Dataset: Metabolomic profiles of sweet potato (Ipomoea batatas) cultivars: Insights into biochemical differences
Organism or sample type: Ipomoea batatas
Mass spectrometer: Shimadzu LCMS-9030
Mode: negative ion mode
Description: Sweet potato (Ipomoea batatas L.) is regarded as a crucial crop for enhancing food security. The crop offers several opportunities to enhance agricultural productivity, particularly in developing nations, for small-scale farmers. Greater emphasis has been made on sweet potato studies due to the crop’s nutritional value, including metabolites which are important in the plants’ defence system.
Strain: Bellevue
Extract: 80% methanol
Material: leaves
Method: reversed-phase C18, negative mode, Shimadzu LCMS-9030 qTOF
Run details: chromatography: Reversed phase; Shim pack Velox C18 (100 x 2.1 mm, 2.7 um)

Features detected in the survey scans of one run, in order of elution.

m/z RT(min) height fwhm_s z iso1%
446.7467 7.40 3.7e3 12 - -
446.6984 7.40 3.5e3 15 - -
433.3485 7.40 2.3e3 5 - -
445.1442 7.40 2.1e3 3 - -
945.5095 7.40 1.7e3 7 - -
445.1089 7.40 1.7e3 1 - -
544.1682 7.40 1.7e3 9 - -
891.6486 7.40 1.4e3 6 - -
597.1775 7.40 1.1e3 5 - -
975.4082 7.40 1.0e3 7 - -
448.5121 7.40 9.3e2 2 - -
448.9973 7.40 8.8e2 9 - -
446.8956 7.41 1.9e3 9 - -
545.2727 7.41 1.9e3 5 - -
447.5585 7.41 1.9e3 2 - -
447.3378 7.41 1.8e3 4 - -
892.6402 7.41 1.5e3 2 - -
561.1585 7.41 1.2e3 10 - -
447.9828 7.41 1.2e3 9 - -
443.4563 7.41 1.1e3 2 - -
645.0886 7.41 9.5e2 7 - -
484.2669 7.41 8.7e2 4 - -
445.6216 7.41 3.4e3 3 - -
922.5246 7.41 2.7e3 6 1 52
446.4687 7.41 2.2e3 9 3 125
447.6101 7.41 1.9e3 15 2 67
447.8099 7.41 1.3e3 8 - -
916.5055 7.41 1.1e3 1 - -
449.0297 7.41 9.5e2 15 2 59
448.5936 7.41 9.2e2 16 - -
579.3944 7.41 9.2e2 2 - -
446.6000 7.41 3.5e3 17 2 64
949.4854 7.41 3.1e3 7 - -
448.0466 7.41 1.4e3 13 - -
545.3242 7.41 1.0e3 2 - -
446.6725 7.42 3.5e3 11 - -
446.4468 7.42 3.2e3 4 - -
446.3212 7.42 2.9e3 13 - -
928.5055 7.42 9.3e2 6 - -
443.3945 7.42 9.0e2 2 - -
446.0501 7.42 3.6e3 4 2 69
579.1924 7.42 1.9e3 4 - -
958.5456 7.42 1.9e3 4 1 51
448.0136 7.42 1.2e3 11 - -
944.5063 7.42 3.4e3 7 - -
446.8678 7.42 2.4e3 10 3 91
481.4079 7.42 1.3e3 6 - -
481.3631 7.42 1.2e3 2 - -
596.4094 7.42 1.1e3 2 - -
446.7220 7.43 3.7e3 10 - -
481.3896 7.43 2.9e3 5 - -
481.8386 7.43 9.3e2 2 - -
446.7741 7.43 3.6e3 14 - -
446.6472 7.43 3.2e3 9 - -
950.4894 7.43 1.8e3 6 1 32
446.9715 7.43 1.7e3 12 - -
447.4978 7.43 1.6e3 11 - -
448.5092 7.43 1.5e3 3 - -
482.3826 7.43 1.5e3 3 - -
449.2544 7.43 9.7e2 8 - -
959.5478 7.43 9.3e2 4 - -
595.4521 7.43 9.1e2 3 - -
443.6459 7.43 8.9e2 2 - -
445.6038 7.44 3.6e3 14 - -
446.1465 7.44 3.2e3 10 - -
446.8376 7.44 2.7e3 10 3 73
447.5250 7.44 1.8e3 7 - -
476.3845 7.44 1.5e3 3 - -
447.9557 7.44 9.0e2 8 - -
446.4225 7.44 3.5e3 9 2 37
447.1458 7.44 2.9e3 9 1 34
447.6390 7.44 2.6e3 7 1 27
447.6935 7.44 1.9e3 10 - -
446.9434 7.44 1.9e3 7 - -
447.4665 7.44 9.9e2 11 - -
482.3552 7.44 9.1e2 4 - -
481.3797 7.44 3.6e3 2 - -
445.9740 7.44 3.1e3 3 - -
548.1674 7.44 2.1e3 11 - -
476.4004 7.44 2.0e3 2 - -
555.4000 7.44 1.7e3 6 - -
448.0813 7.44 1.4e3 11 3 41
595.1785 7.44 1.2e3 3 - -
443.1615 7.44 1.0e3 2 - -
448.5671 7.44 8.9e2 12 - -
443.7639 7.44 8.9e2 3 - -
446.1270 7.45 3.6e3 9 2 84
447.1224 7.45 1.8e3 7 - -
447.0362 7.45 2.3e3 9 3 66
927.5038 7.45 2.0e3 5 - -
447.7838 7.45 1.1e3 14 - -
555.9660 7.45 1.1e3 2 - -
556.2305 7.46 1.6e3 3 - -
556.1267 7.46 1.4e3 1 - -
448.4788 7.46 1.1e3 9 - -
446.5719 7.46 3.4e3 16 2 68
556.1805 7.46 3.0e3 3 1 40
447.0020 7.46 2.1e3 12 3 79
556.8616 7.46 1.7e3 2 - -
974.4051 7.46 1.4e3 8 - -
555.9382 7.46 1.3e3 3 - -
555.7502 7.46 9.7e2 2 - -
447.4355 7.46 9.0e2 8 - -
555.8767 7.46 8.8e2 2 - -
446.4949 7.46 3.3e3 16 - -
556.9724 7.46 1.1e3 6 - -
555.7730 7.46 9.0e2 2 - -
556.4304 7.47 3.4e3 5 - -
556.5102 7.47 1.3e3 2 - -
556.5634 7.47 1.3e3 2 - -
445.0946 7.47 1.2e3 3 - -
556.8887 7.47 1.1e3 5 - -
556.4135 7.47 3.4e3 1 - -
556.2063 7.47 1.5e3 4 3 68
555.6309 7.47 9.3e2 3 - -
556.9170 7.47 8.9e2 8 - -
556.1509 7.48 1.9e3 7 - -
891.6281 7.48 1.5e3 1 - -
555.5886 7.48 1.5e3 1 - -
443.3535 7.48 1.2e3 3 - -
555.5158 7.48 1.2e3 2 - -
555.6789 7.48 9.4e2 1 - -
557.1377 7.48 9.1e2 3 - -
447.5807 7.48 2.6e3 7 - -
557.4472 7.48 9.6e2 9 - -
556.7768 7.48 8.8e2 6 - -
447.6683 7.48 2.0e3 6 - -
447.7376 7.48 1.3e3 1 - -
481.3631 7.48 1.3e3 2 - -
557.3700 7.48 9.5e2 3 - -
556.4657 7.49 1.5e3 3 - -
556.6078 7.49 1.4e3 3 3 139
545.2741 7.49 1.3e3 4 - -
555.6041 7.49 1.2e3 2 - -
556.6899 7.49 1.1e3 8 - -
556.4979 7.49 1.0e3 3 2 106
556.7487 7.49 9.6e2 7 - -
544.2177 7.49 9.3e2 16 - -
557.2223 7.49 9.1e2 7 - -
559.2904 7.49 1.4e3 6 - -
557.3934 7.49 1.1e3 3 2 64
447.5469 7.49 2.4e3 5 - -
555.7138 7.49 1.3e3 2 - -
482.3778 7.49 9.8e2 3 - -
556.4089 7.50 3.3e3 3 1 37
555.5540 7.50 2.7e3 2 - -
877.4046 7.50 2.0e3 14 1 53
555.6573 7.50 1.5e3 4 - -
566.3477 7.50 1.4e3 7 - -
556.8085 7.50 1.3e3 7 - -
443.5100 7.50 1.0e3 3 - -
555.4845 7.50 9.8e2 4 - -
445.1394 7.51 1.4e3 3 - -
556.5312 7.51 1.3e3 2 2 71
557.1060 7.51 9.1e2 5 - -
572.2936 7.51 2.1e3 7 - -
447.8420 7.51 1.1e3 9 - -
555.4505 7.51 2.8e3 18 - -
556.1758 7.51 1.2e3 2 - -
595.4502 7.51 9.5e2 2 - -
555.1443 7.52 3.3e3 2 - -
555.6136 7.52 1.7e3 1 - -
555.9672 7.52 1.5e3 3 - -
555.2290 7.52 1.4e3 2 1 57
408.2248 7.52 2.9e3 8 - -
557.1623 7.52 1.1e3 4 - -
444.2301 7.52 8.9e2 1 - -
555.7978 7.52 1.8e3 1 - -
606.2456 7.52 1.8e3 10 - -
557.1703 7.52 1.0e3 2 - -
556.1857 7.53 1.7e3 2 - -
353.2494 7.53 1.5e3 5 - -
556.5010 7.53 1.3e3 2 - -
635.2527 7.53 3.7e3 6 1 41
447.5539 7.54 1.4e3 2 - -
557.3920 7.54 9.9e2 2 - -
555.5915 7.54 9.3e2 2 - -
565.1955 7.55 1.4e3 12 - -
556.0196 7.55 1.4e3 2 - -
556.0927 7.55 1.6e3 3 - -
853.4662 7.55 2.3e3 6 1 51
555.5309 7.55 1.4e3 1 - -
556.1258 7.55 1.4e3 4 - -
559.2951 7.56 1.4e3 6 - -
867.4820 7.56 9.4e2 10 - -
811.4996 7.56 9.2e2 9 - -
981.4513 7.57 1.4e3 9 - -
555.4010 7.57 1.6e3 6 - -
555.5385 7.57 1.3e3 2 - -
809.5003 7.58 1.7e3 11 - -
447.7253 7.58 1.2e3 2 - -
445.5765 7.58 3.4e3 7 - -
459.2525 7.58 2.1e3 13 - -
433.3474 7.58 1.7e3 2 - -
446.0727 7.58 2.8e3 6 - -
545.2767 7.58 1.4e3 4 - -
144.9231 7.58 8.9e2 16 - -
649.1993 7.59 1.3e3 11 1 37
401.1320 7.59 8.8e2 4 - -
642.3975 7.59 2.9e3 5 1 56
508.2776 7.59 2.2e3 8 1 23
556.4154 7.59 2.0e3 1 - -
278.1598 7.59 1.9e3 4 - -
545.2923 7.59 1.9e3 4 - -
586.1633 7.59 1.7e3 14 - -
556.0181 7.59 1.0e3 2 - -
445.1736 7.59 2.1e3 3 - -
447.5489 7.59 1.2e3 2 - -
528.1597 7.60 3.3e3 6 1 41
556.1729 7.60 1.9e3 2 - -
136.8916 7.60 1.1e3 12 - -
661.3975 7.60 1.0e3 6 - -
429.1604 7.60 9.5e2 7 - -
446.9188 7.60 9.5e2 2 - -
408.1617 7.60 1.5e3 9 - -
557.4169 7.60 1.1e3 8 - -
482.3838 7.61 1.3e3 2 - -
570.1027 7.61 8.7e2 6 - -
279.2332 7.61 3.1e3 6 1 29
380.1614 7.61 2.4e3 6 - -
100.9331 7.61 2.3e3 12 - -
327.1838 7.61 2.0e3 10 - -
427.1645 7.61 1.9e3 7 1 34
855.4818 7.61 1.4e3 8 1 49
447.1228 7.61 1.1e3 3 - -
521.1633 7.61 1.0e3 7 - -
446.4475 7.62 1.3e3 4 - -
715.3720 7.62 2.2e3 7 1 55
446.2049 7.62 1.4e3 2 - -
481.4718 7.62 1.1e3 1 - -
445.5483 7.62 2.2e3 5 - -
556.2056 7.62 1.9e3 4 - -
134.8944 7.62 1.8e3 12 - -
445.9722 7.63 2.5e3 1 - -
651.2477 7.63 1.9e3 6 1 45
445.8066 7.63 1.7e3 3 - -
950.4892 7.63 1.6e3 6 - -
555.5182 7.63 1.4e3 1 - -
482.4119 7.63 1.3e3 2 - -
556.0950 7.63 1.3e3 3 - -
556.5245 7.63 1.2e3 4 - -
447.3742 7.63 1.0e3 3 - -
592.2345 7.63 1.0e3 4 - -
691.2612 7.63 8.8e2 8 - -
556.0357 7.63 1.6e3 2 1 44
624.2766 7.63 1.5e3 16 1 45
556.4167 7.64 2.1e3 2 - -
447.5549 7.64 1.5e3 2 - -
481.9543 7.64 1.3e3 2 - -
445.6361 7.64 1.2e3 4 - -
447.6932 7.64 9.5e2 5 - -
949.4855 7.64 3.1e3 6 - -
927.5012 7.64 1.9e3 6 1 51
963.5240 7.64 1.6e3 6 1 48
556.4478 7.64 1.3e3 4 1 54
555.5541 7.64 1.3e3 2 - -
617.2338 7.64 1.1e3 6 - -
556.0242 7.64 1.1e3 2 - -
556.1527 7.64 1.5e3 3 - -
556.8887 7.65 1.0e3 3 3 89
600.1655 7.65 9.6e2 5 - -
556.4294 7.65 2.4e3 1 - -
445.1505 7.65 1.6e3 2 - -
556.9728 7.65 9.8e2 1 - -
481.7254 7.65 9.4e2 3 - -
481.8164 7.66 9.1e2 3 - -
555.9286 7.66 1.0e3 2 - -
410.2404 7.67 2.9e3 13 - -
555.7777 7.67 9.4e2 1 - -
482.0641 7.67 8.9e2 2 - -
556.2447 7.67 8.8e2 2 - -
446.1983 7.67 1.3e3 1 - -
445.6045 7.67 1.2e3 5 - -
481.7662 7.67 1.1e3 1 - -
447.7000 7.67 1.0e3 2 - -
446.1142 7.67 8.8e2 4 - -
445.8700 7.68 2.0e3 2 - -
951.5004 7.68 2.0e3 5 1 50
834.5243 7.68 1.8e3 21 - -
445.8975 7.68 1.6e3 1 - -
555.5356 7.68 1.1e3 3 - -
965.5406 7.69 2.0e3 6 1 53
556.1731 7.69 1.6e3 2 - -
987.5203 7.69 9.8e2 7 - -
445.7975 7.69 1.4e3 2 3 42
929.5183 7.69 9.9e2 4 1 66
556.4118 7.69 2.3e3 3 - -
555.4013 7.69 1.2e3 7 - -
484.0076 7.69 9.8e2 3 - -
482.4033 7.70 1.3e3 2 - -
585.2019 7.70 1.1e3 6 - -
484.7416 7.70 9.2e2 2 - -
582.9704 7.70 9.0e2 4 - -
484.3881 7.70 1.9e3 2 - -
967.5550 7.70 1.6e3 5 1 48
483.9573 7.70 1.1e3 3 - -
482.4147 7.70 1.1e3 4 - -
445.9330 7.71 1.3e3 2 - -
483.5143 7.71 1.1e3 5 - -
619.2497 7.71 9.2e2 7 - -
582.4720 7.71 2.1e3 3 - -
572.2939 7.71 1.4e3 7 - -
581.9351 7.71 1.4e3 4 - -
483.6804 7.71 1.3e3 3 - -
583.4372 7.71 1.3e3 1 - -
483.8675 7.71 8.8e2 2 - -
989.5376 7.71 8.8e2 5 - -
445.8204 7.71 1.7e3 3 - -
483.8356 7.71 1.4e3 3 - -
556.1644 7.71 1.3e3 2 - -
581.8227 7.71 1.3e3 1 - -
581.5381 7.71 1.1e3 3 - -
483.9077 7.71 1.1e3 2 - -
559.3054 7.71 1.1e3 3 - -
684.4714 7.71 9.6e2 23 - -
484.0996 7.71 9.3e2 2 - -
582.0003 7.71 8.8e2 2 - -
445.3868 7.72 3.7e3 8 - -
445.4695 7.72 1.3e3 3 - -
446.1414 7.72 1.0e3 3 - -
483.7287 7.72 1.0e3 8 - -
582.9412 7.72 9.1e2 8 - -
582.9099 7.72 8.8e2 5 - -
481.3895 7.72 3.6e3 3 - -
445.8980 7.72 1.9e3 1 - -
445.7078 7.72 1.3e3 3 - -
599.3100 7.72 9.9e2 2 - -
484.3942 7.72 1.3e3 1 - -
445.7550 7.72 1.2e3 2 - -
581.7672 7.72 1.2e3 1 - -
484.6378 7.72 9.4e2 3 - -
581.6894 7.72 8.8e2 2 3 89
583.4522 7.73 1.1e3 4 - -
453.2828 7.73 2.2e3 9 - -
446.3745 7.73 1.8e3 4 - -
535.3866 7.73 1.7e3 7 - -
583.0574 7.73 8.8e2 5 - -
833.5207 7.74 3.4e3 46 - -
581.9570 7.74 1.4e3 2 - -
483.6521 7.74 9.2e2 6 - -
552.2649 7.74 1.6e3 7 - -
581.5675 7.74 1.4e3 3 - -
445.3367 7.74 1.2e3 4 - -
457.3728 7.74 1.0e3 7 - -
581.7089 7.74 9.7e2 4 - -
585.3058 7.74 9.6e2 8 - -
533.2907 7.74 9.5e2 7 - -
582.4154 7.74 1.9e3 6 - -
683.4678 7.75 2.1e3 12 - -
446.3409 7.75 1.0e3 3 - -
717.2762 7.75 1.0e3 4 - -
582.4795 7.75 1.4e3 2 - -
581.6292 7.75 1.0e3 4 - -
484.4219 7.75 1.5e3 5 - -
582.8590 7.75 1.2e3 6 - -
582.9947 7.75 1.2e3 2 - -
581.8921 7.75 9.4e2 4 - -
607.2577 7.76 2.3e3 4 1 48
615.2938 7.76 1.4e3 4 1 40
447.3521 7.76 1.2e3 2 - -
447.3776 7.76 1.8e3 1 - -
484.3855 7.76 1.2e3 2 - -
483.4877 7.76 1.0e3 1 - -
583.1604 7.76 9.4e2 7 - -
481.3761 7.77 1.4e3 2 - -
448.0841 7.77 1.2e3 1 - -
581.8356 7.77 1.1e3 1 - -
582.8870 7.77 1.1e3 2 - -
471.2525 7.77 1.0e3 4 - -
582.5864 7.77 1.0e3 2 - -
447.9797 7.77 2.1e3 1 - -
549.3116 7.78 2.8e3 10 - -
583.4290 7.78 1.1e3 4 - -
581.5005 7.78 1.0e3 2 - -
581.1309 7.78 2.0e3 4 - -
447.5668 7.78 1.5e3 1 - -
337.2060 7.79 2.1e3 8 - -
915.4818 7.79 1.2e3 7 - -
581.9482 7.79 1.1e3 2 - -
582.9691 7.79 1.0e3 3 - -
483.7893 7.79 8.7e2 3 - -
893.4942 7.79 2.6e3 15 1 49
582.4489 7.79 2.2e3 3 - -
582.1512 7.79 1.8e3 2 - -
547.4512 7.79 1.3e3 2 - -
447.1126 7.79 1.2e3 2 - -
953.5167 7.80 2.7e3 11 - -
448.4419 7.80 2.7e3 1 - -
445.6497 7.80 1.1e3 1 - -
582.2284 7.80 1.1e3 2 - -
581.4160 7.80 1.5e3 1 - -
446.6076 7.80 1.1e3 1 - -
483.3970 7.80 3.7e3 1 - -
594.3969 7.80 1.1e3 3 - -
647.2309 7.81 2.1e3 7 1 48
954.5201 7.81 1.6e3 8 - -
374.1327 7.81 2.3e3 4 1 31
587.1714 7.81 1.4e3 10 - -
447.0992 7.81 1.3e3 1 - -
581.5868 7.81 1.3e3 3 - -
